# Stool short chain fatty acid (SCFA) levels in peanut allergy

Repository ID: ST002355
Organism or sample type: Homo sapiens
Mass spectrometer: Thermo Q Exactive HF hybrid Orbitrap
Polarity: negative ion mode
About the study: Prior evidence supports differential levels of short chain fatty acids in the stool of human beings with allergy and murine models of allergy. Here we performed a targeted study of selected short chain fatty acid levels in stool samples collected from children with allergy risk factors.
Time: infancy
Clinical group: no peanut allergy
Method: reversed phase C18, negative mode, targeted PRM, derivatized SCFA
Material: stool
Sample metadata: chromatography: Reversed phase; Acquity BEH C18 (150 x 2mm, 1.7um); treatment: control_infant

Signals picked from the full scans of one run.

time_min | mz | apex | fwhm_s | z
7.64 | 266.910 | 7.1e3 | 51 | -
7.64 | 171.946 | 7.1e3 | 26 | -
7.64 | 171.019 | 6.0e3 | 7 | -
7.65 | 266.078 | 1.3e4 | 3 | -
7.65 | 172.829 | 7.3e3 | 59 | -
7.65 | 242.875 | 7.2e3 | 5 | -
7.65 | 377.867 | 6.8e3 | 42 | -
7.65 | 362.903 | 6.7e3 | 17 | -
7.65 | 351.901 | 6.2e3 | 9 | -
7.65 | 176.883 | 5.9e3 | 25 | -
7.65 | 216.928 | 5.6e3 | 4 | -
7.65 | 345.902 | 5.4e3 | 21 | -
7.65 | 240.045 | 1.2e4 | 4 | -
7.65 | 168.948 | 8.1e3 | 14 | -
7.66 | 384.885 | 6.3e3 | 9 | -
7.66 | 187.060 | 5.7e3 | 9 | -
7.67 | 197.081 | 5.3e3 | 5 | -
7.67 | 462.879 | 5.2e3 | 14 | -
7.68 | 261.892 | 1.0e4 | 64 | -
7.69 | 429.195 | 9.3e3 | 3 | -
7.69 | 235.990 | 8.7e3 | 6 | -
7.69 | 162.982 | 6.0e3 | 6 | -
7.69 | 236.096 | 5.7e3 | 8 | -
7.69 | 174.996 | 1.4e4 | 6 | -
7.69 | 323.901 | 8.3e3 | 62 | -
7.69 | 315.864 | 5.6e3 | 30 | -
7.69 | 257.139 | 9.5e3 | 30 | -
7.69 | 263.889 | 7.3e3 | 60 | -
7.69 | 321.943 | 5.2e3 | 22 | -
7.70 | 468.897 | 6.4e3 | 5 | -
7.70 | 329.839 | 5.4e3 | 16 | -
7.70 | 171.831 | 1.0e4 | 6 | -
7.70 | 369.861 | 5.5e3 | 3 | -
7.70 | 191.931 | 5.1e3 | 4 | -
7.71 | 179.034 | 9.6e3 | 41 | -
7.72 | 200.940 | 5.6e3 | 2 | -
7.72 | 179.902 | 6.6e3 | 42 | -
7.72 | 170.870 | 5.8e3 | 19 | -
7.72 | 396.882 | 5.2e3 | 4 | -
7.73 | 289.093 | 1.0e4 | 15 | -
7.73 | 235.861 | 9.0e3 | 8 | -
7.73 | 180.929 | 7.5e3 | 7 | -
7.73 | 174.914 | 1.4e4 | 5 | -
7.73 | 190.014 | 6.7e3 | 6 | -
7.73 | 309.857 | 6.4e3 | 27 | -
7.73 | 219.845 | 5.7e3 | 5 | -
7.74 | 162.019 | 1.2e4 | 12 | -
7.74 | 463.896 | 5.9e3 | 21 | -
7.74 | 171.831 | 8.8e3 | 2 | -
7.74 | 255.033 | 5.4e3 | 7 | -
7.75 | 265.851 | 1.7e4 | 63 | -
7.75 | 167.836 | 2.6e4 | 62 | -
7.75 | 241.039 | 2.0e4 | 3 | -
7.75 | 222.052 | 7.1e3 | 4 | -
7.75 | 317.892 | 7.0e3 | 30 | -
7.76 | 287.045 | 2.5e4 | 3 | -
7.76 | 228.994 | 1.2e4 | 54 | -
7.76 | 165.894 | 8.6e3 | 57 | -
7.76 | 242.875 | 5.4e3 | 2 | -
7.76 | 197.081 | 5.1e3 | 4 | -
7.76 | 223.028 | 1.6e4 | 2 | -
7.76 | 387.115 | 5.3e3 | 10 | -
7.77 | 174.996 | 1.4e4 | 9 | -
7.77 | 297.080 | 1.2e4 | 15 | -
7.77 | 311.150 | 8.1e3 | 5 | -
7.77 | 256.049 | 6.3e3 | 3 | -
7.77 | 322.068 | 6.1e3 | 3 | -
7.77 | 163.039 | 5.7e3 | 13 | -
7.77 | 488.829 | 5.7e3 | 21 | -
7.77 | 239.067 | 5.3e3 | 3 | -
7.77 | 244.897 | 5.3e3 | 3 | -
7.77 | 155.070 | 5.2e3 | 13 | -
7.77 | 182.988 | 1.5e4 | 53 | -
7.77 | 199.921 | 1.0e4 | 65 | -
7.77 | 202.918 | 6.1e3 | 18 | -
7.77 | 295.882 | 5.5e3 | 9 | -
7.77 | 299.021 | 5.2e3 | 11 | -
7.78 | 171.102 | 1.8e4 | 70 | -
7.78 | 180.929 | 7.9e3 | 3 | -
7.78 | 283.068 | 1.2e4 | 4 | -
7.78 | 209.935 | 1.1e4 | 65 | -
7.79 | 171.019 | 6.1e3 | 7 | -
7.79 | 171.831 | 9.0e3 | 3 | -
7.79 | 190.014 | 8.6e3 | 6 | -
7.79 | 216.013 | 6.5e3 | 2 | -
7.81 | 193.050 | 9.6e3 | 4 | -
7.81 | 245.103 | 5.5e3 | 6 | -
7.81 | 365.889 | 5.5e3 | 5 | -
7.81 | 344.126 | 5.3e3 | 9 | -
7.81 | 181.931 | 5.1e3 | 14 | -
7.81 | 171.831 | 8.4e3 | 4 | -
7.81 | 241.108 | 5.6e3 | 30 | -
7.82 | 313.112 | 5.5e3 | 6 | -
7.82 | 189.870 | 5.4e3 | 12 | -
7.83 | 189.920 | 9.5e3 | 44 | -
7.83 | 187.061 | 6.2e3 | 5 | -
7.83 | 362.903 | 5.7e3 | 8 | -
7.83 | 271.119 | 5.2e3 | 5 | -
7.84 | 182.899 | 1.2e4 | 67 | -
7.84 | 171.831 | 9.6e3 | 4 | -
7.84 | 189.113 | 6.9e3 | 24 | -
7.84 | 229.937 | 5.6e3 | 11 | -
7.84 | 176.883 | 5.6e3 | 12 | -
7.84 | 231.087 | 5.2e3 | 14 | -
7.84 | 174.913 | 1.4e4 | 2 | -
7.84 | 284.071 | 1.2e4 | 2 | -
7.84 | 282.954 | 5.6e3 | 8 | -
7.85 | 390.875 | 6.5e3 | 52 | -
7.85 | 238.890 | 5.3e3 | 3 | -
7.86 | 358.141 | 6.1e3 | 12 | -
7.86 | 411.855 | 5.9e3 | 8 | -
7.86 | 252.099 | 1.5e4 | 4 | -
7.86 | 429.195 | 1.0e4 | 2 | -
7.86 | 302.182 | 6.8e3 | 2 | -
7.86 | 316.875 | 5.5e3 | 4 | -
7.87 | 341.143 | 2.0e4 | 19 | 1
7.87 | 329.107 | 1.5e4 | 8 | -
7.87 | 235.990 | 8.9e3 | 10 | -
7.87 | 356.831 | 5.6e3 | 13 | -
7.87 | 163.039 | 5.1e3 | 13 | -
7.87 | 200.129 | 5.1e3 | 2 | -
7.87 | 345.864 | 5.1e3 | 9 | -
7.87 | 328.131 | 7.7e3 | 10 | -
7.88 | 339.127 | 8.0e3 | 17 | -
7.88 | 222.911 | 6.3e3 | 21 | -
7.89 | 296.089 | 1.0e4 | 7 | -
7.89 | 153.932 | 5.3e3 | 5 | -
7.90 | 163.897 | 2.3e4 | 63 | -
7.90 | 182.921 | 7.9e3 | 22 | -
7.90 | 224.913 | 6.9e3 | 16 | -
7.90 | 223.095 | 2.1e4 | 10 | -
7.90 | 265.911 | 1.7e4 | 65 | -
7.90 | 229.144 | 8.4e3 | 15 | -
7.90 | 174.914 | 1.3e4 | 10 | -
7.90 | 365.889 | 5.7e3 | 5 | -
7.91 | 298.130 | 7.9e3 | 12 | -
7.91 | 190.947 | 7.4e3 | 39 | -
7.92 | 280.094 | 2.4e4 | 3 | -
7.92 | 341.106 | 8.5e3 | 16 | -
7.92 | 273.135 | 6.0e3 | 15 | -
7.92 | 162.982 | 5.1e3 | 7 | -
7.93 | 462.880 | 5.6e3 | 13 | -
7.93 | 391.897 | 6.0e3 | 42 | -
7.94 | 247.083 | 5.7e3 | 2 | -
7.94 | 273.923 | 5.4e3 | 10 | -
7.94 | 291.083 | 5.3e3 | 8 | -
7.94 | 188.887 | 5.2e3 | 8 | -
7.94 | 358.178 | 5.1e3 | 4 | -
7.94 | 160.935 | 9.4e3 | 35 | -
7.94 | 242.875 | 7.2e3 | 6 | -
7.94 | 166.942 | 5.5e3 | 8 | -
7.95 | 428.211 | 1.0e4 | 2 | -
7.95 | 168.029 | 9.7e3 | 28 | -
7.95 | 190.014 | 8.0e3 | 4 | -
7.95 | 155.070 | 5.4e3 | 5 | -
7.96 | 223.091 | 1.3e4 | 3 | -
7.96 | 242.034 | 1.0e4 | 4 | -
7.96 | 325.112 | 8.7e3 | 15 | -
7.96 | 166.926 | 6.7e3 | 18 | -
7.96 | 239.935 | 5.3e3 | 2 | -
7.96 | 156.987 | 5.1e3 | 13 | -
7.96 | 187.061 | 5.1e3 | 8 | -
7.97 | 398.147 | 2.1e4 | 2 | -
7.97 | 308.890 | 6.4e3 | 2 | -
7.97 | 305.030 | 6.2e3 | 3 | -
7.97 | 266.948 | 5.5e3 | 2 | -
7.97 | 206.007 | 1.1e4 | 3 | -
7.97 | 436.061 | 8.0e3 | 2 | -
7.97 | 325.166 | 7.5e3 | 5 | -
7.97 | 341.179 | 5.1e3 | 6 | -
7.98 | 286.083 | 2.5e4 | 3 | 1
7.98 | 469.281 | 1.7e4 | 3 | 1
7.98 | 385.064 | 1.4e4 | 3 | -
7.98 | 358.045 | 1.3e4 | 3 | -
7.98 | 330.899 | 1.2e4 | 66 | -
7.98 | 175.993 | 8.7e3 | 3 | -
7.98 | 184.024 | 7.5e3 | 3 | -
7.98 | 248.031 | 6.4e3 | 2 | -
7.98 | 332.089 | 9.2e3 | 3 | -
7.98 | 266.115 | 6.9e3 | 3 | -
7.98 | 282.954 | 5.6e3 | 8 | -
7.99 | 349.079 | 6.8e3 | 3 | -
7.99 | 345.902 | 5.4e3 | 3 | -
8.00 | 171.831 | 8.1e3 | 3 | -
8.00 | 390.875 | 5.8e3 | 3 | -
8.01 | 355.159 | 1.7e4 | 6 | -
8.01 | 320.891 | 9.4e3 | 22 | -
8.01 | 219.950 | 8.3e3 | 58 | -
8.01 | 259.909 | 5.1e3 | 3 | -
8.01 | 249.935 | 6.1e3 | 9 | -
8.01 | 315.864 | 5.9e3 | 3 | -
8.01 | 245.139 | 5.3e3 | 4 | -
8.02 | 299.096 | 1.5e4 | 6 | -
8.02 | 463.896 | 5.9e3 | 4 | -
8.02 | 313.165 | 5.3e3 | 6 | -
8.02 | 345.155 | 5.5e3 | 8 | -
8.03 | 184.889 | 5.2e3 | 3 | -
8.03 | 261.851 | 1.2e4 | 57 | -
8.04 | 250.887 | 1.1e4 | 66 | -
8.04 | 371.154 | 7.6e3 | 10 | -
